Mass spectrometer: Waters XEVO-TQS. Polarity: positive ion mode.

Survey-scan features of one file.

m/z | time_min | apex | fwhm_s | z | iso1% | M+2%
180.663 | 12.23 | 1.6e7 | 152 | - | - | -
517.962 | 12.23 | 9.2e6 | 35 | - | - | -
496.134 | 12.23 | 8.4e6 | 41 | - | - | -
180.855 | 12.29 | 1.6e7 | 196 | - | - | -
797.871 | 12.29 | 7.8e6 | 22 | - | - | -
797.935 | 12.29 | 7.8e6 | 22 | - | - | -
562.065 | 12.34 | 1.0e7 | 104 | - | - | -
711.206 | 12.34 | 9.3e6 | 108 | - | - | -
181.367 | 12.34 | 7.7e6 | 19 | - | - | -
628.187 | 12.34 | 7.4e6 | 22 | - | - | -
240.586 | 12.39 | 8.1e6 | 32 | - | - | -
754.538 | 12.39 | 7.8e6 | 32 | - | - | -
180.599 | 12.44 | 1.2e7 | 136 | - | - | -
533.645 | 12.44 | 1.1e7 | 79 | - | - | -
583.829 | 12.44 | 8.8e6 | 19 | - | - | -
578.708 | 12.44 | 7.6e6 | 25 | - | - | -
606.616 | 12.50 | 8.2e6 | 73 | - | - | -
473.922 | 12.55 | 9.9e6 | 28 | - | - | -
488.005 | 12.55 | 9.1e6 | 28 | - | - | -
798.447 | 12.60 | 9.0e6 | 101 | - | - | -
528.524 | 12.60 | 9.0e6 | 79 | - | - | -
139.561 | 12.65 | 1.5e7 | 146 | - | - | -
528.588 | 12.65 | 1.0e7 | 161 | - | - | -
305.692 | 12.65 | 8.6e6 | 51 | - | - | -
140.329 | 12.71 | 1.4e7 | 174 | - | - | -
325.921 | 12.71 | 9.0e6 | 25 | - | - | -
359.594 | 12.76 | 1.2e7 | 108 | - | - | -
528.652 | 12.76 | 1.0e7 | 130 | - | - | -
460.608 | 12.76 | 8.1e6 | 38 | - | - | -
534.669 | 12.76 | 7.5e6 | 22 | - | - | -
606.104 | 12.76 | 7.4e6 | 47 | - | - | -
711.270 | 12.81 | 9.2e6 | 117 | - | - | -
539.790 | 12.81 | 7.4e6 | 38 | - | - | -
798.063 | 12.87 | 1.1e7 | 117 | - | - | -
496.262 | 12.87 | 1.1e7 | 104 | - | - | -
562.001 | 12.87 | 9.0e6 | 38 | - | - | -
496.198 | 12.87 | 8.7e6 | 32 | - | - | -
583.893 | 12.92 | 1.0e7 | 25 | - | - | -
518.602 | 12.92 | 8.7e6 | 28 | - | - | -
180.727 | 12.97 | 1.5e7 | 177 | - | - | -
628.187 | 12.97 | 8.9e6 | 38 | - | - | -
628.635 | 12.97 | 8.6e6 | 38 | - | - | -
181.303 | 13.02 | 1.3e7 | 133 | - | - | -
606.168 | 13.02 | 1.1e7 | 76 | - | - | -
539.982 | 13.08 | 9.5e6 | 123 | - | - | -
570.515 | 13.08 | 8.9e6 | 38 | - | - | -
584.917 | 13.08 | 8.4e6 | 19 | - | - | -
711.334 | 13.08 | 8.1e6 | 35 | - | - | -
430.265 | 13.13 | 1.0e7 | 101 | - | - | -
539.918 | 13.13 | 9.6e6 | 51 | - | - | -
628.571 | 13.13 | 8.5e6 | 32 | - | - | -
540.750 | 13.23 | 9.0e6 | 70 | - | - | -
518.538 | 13.29 | 8.3e6 | 44 | - | - | -
570.451 | 13.29 | 8.1e6 | 32 | - | - | -
570.259 | 13.39 | 1.0e7 | 22 | - | - | -
628.251 | 13.39 | 8.3e6 | 16 | - | - | -
666.720 | 13.39 | 8.0e6 | 28 | - | - | -
606.104 | 13.39 | 8.0e6 | 25 | - | - | -
473.922 | 13.45 | 9.8e6 | 35 | - | - | -
528.076 | 13.45 | 9.5e6 | 63 | - | - | -
388.592 | 13.45 | 9.3e6 | 187 | - | - | -
555.024 | 13.45 | 7.5e6 | 19 | - | - | -
628.571 | 13.50 | 8.7e6 | 38 | - | - | -
584.021 | 13.50 | 8.6e6 | 35 | - | - | -
518.026 | 13.50 | 7.9e6 | 28 | - | - | -
445.757 | 13.55 | 9.3e6 | 92 | - | - | -
474.626 | 13.60 | 7.9e6 | 28 | - | - | -
430.137 | 13.60 | 7.7e6 | 38 | - | - | -
430.329 | 13.60 | 7.6e6 | 41 | - | - | -
474.562 | 13.66 | 9.7e6 | 130 | - | - | -
562.578 | 13.71 | 8.6e6 | 57 | - | - | -
487.941 | 13.71 | 8.5e6 | 44 | - | - | -
577.620 | 13.71 | 8.1e6 | 25 | - | - | -
598.999 | 13.71 | 7.8e6 | 35 | - | - | -
488.133 | 13.71 | 7.7e6 | 28 | - | - | -
334.820 | 13.81 | 8.4e6 | 16 | - | - | -
606.552 | 13.81 | 8.1e6 | 38 | - | - | -
473.986 | 13.87 | 9.0e6 | 54 | - | - | -
359.594 | 13.92 | 1.0e7 | 25 | - | - | -
584.853 | 13.92 | 9.4e6 | 193 | - | - | -
518.090 | 13.92 | 9.3e6 | 35 | - | - | -
583.957 | 13.92 | 9.3e6 | 47 | - | - | -
628.635 | 13.92 | 8.9e6 | 60 | - | - | -
540.686 | 13.97 | 1.1e7 | 73 | - | - | -
584.917 | 13.97 | 9.5e6 | 32 | - | - | -
562.129 | 14.03 | 1.1e7 | 111 | - | - | -
798.383 | 14.03 | 9.3e6 | 35 | - | - | -
326.626 | 14.03 | 8.2e6 | 41 | - | - | -
797.999 | 14.13 | 1.0e7 | 108 | - | - | -
474.050 | 14.13 | 8.5e6 | 57 | - | - | -
516.746 | 14.13 | 8.4e6 | 32 | - | - | -
487.941 | 14.13 | 8.1e6 | 13 | - | - | -
528.652 | 14.18 | 1.1e7 | 22 | - | - | -
711.334 | 14.18 | 1.0e7 | 60 | - | - | -
528.012 | 14.18 | 1.0e7 | 44 | - | - | -
518.410 | 14.18 | 9.2e6 | 13 | - | - | -
754.602 | 14.18 | 7.9e6 | 28 | - | - | -
517.898 | 14.18 | 7.7e6 | 25 | - | - | -
539.854 | 14.18 | 7.5e6 | 22 | - | - | -
606.104 | 14.18 | 7.4e6 | 22 | - | - | -
628.251 | 14.29 | 9.9e6 | 51 | - | - | -
528.716 | 14.29 | 8.9e6 | 63 | - | - | -
628.507 | 14.29 | 8.9e6 | 32 | - | - | -
554.960 | 14.29 | 8.3e6 | 35 | - | - | -
628.699 | 14.29 | 8.1e6 | 25 | - | - | -
359.594 | 14.34 | 1.3e7 | 22 | - | - | -
599.191 | 14.34 | 8.5e6 | 41 | - | - | -
798.511 | 14.39 | 9.0e6 | 133 | - | - | -
510.921 | 14.39 | 8.2e6 | 22 | - | - | -
598.935 | 14.39 | 8.1e6 | 25 | - | - | -
240.586 | 14.45 | 8.3e6 | 41 | - | - | -
752.362 | 14.50 | 8.3e6 | 54 | - | - | -
598.807 | 14.50 | 8.1e6 | 25 | - | - | -
570.131 | 14.55 | 9.0e6 | 22 | - | - | -
387.824 | 14.61 | 9.5e6 | 22 | - | - | -
753.770 | 14.61 | 8.4e6 | 32 | - | - | -
562.001 | 14.66 | 8.8e6 | 28 | - | - | -
555.024 | 14.66 | 8.3e6 | 60 | - | - | -
650.270 | 14.66 | 7.5e6 | 22 | - | - | -
446.525 | 14.71 | 8.5e6 | 32 | - | - | -
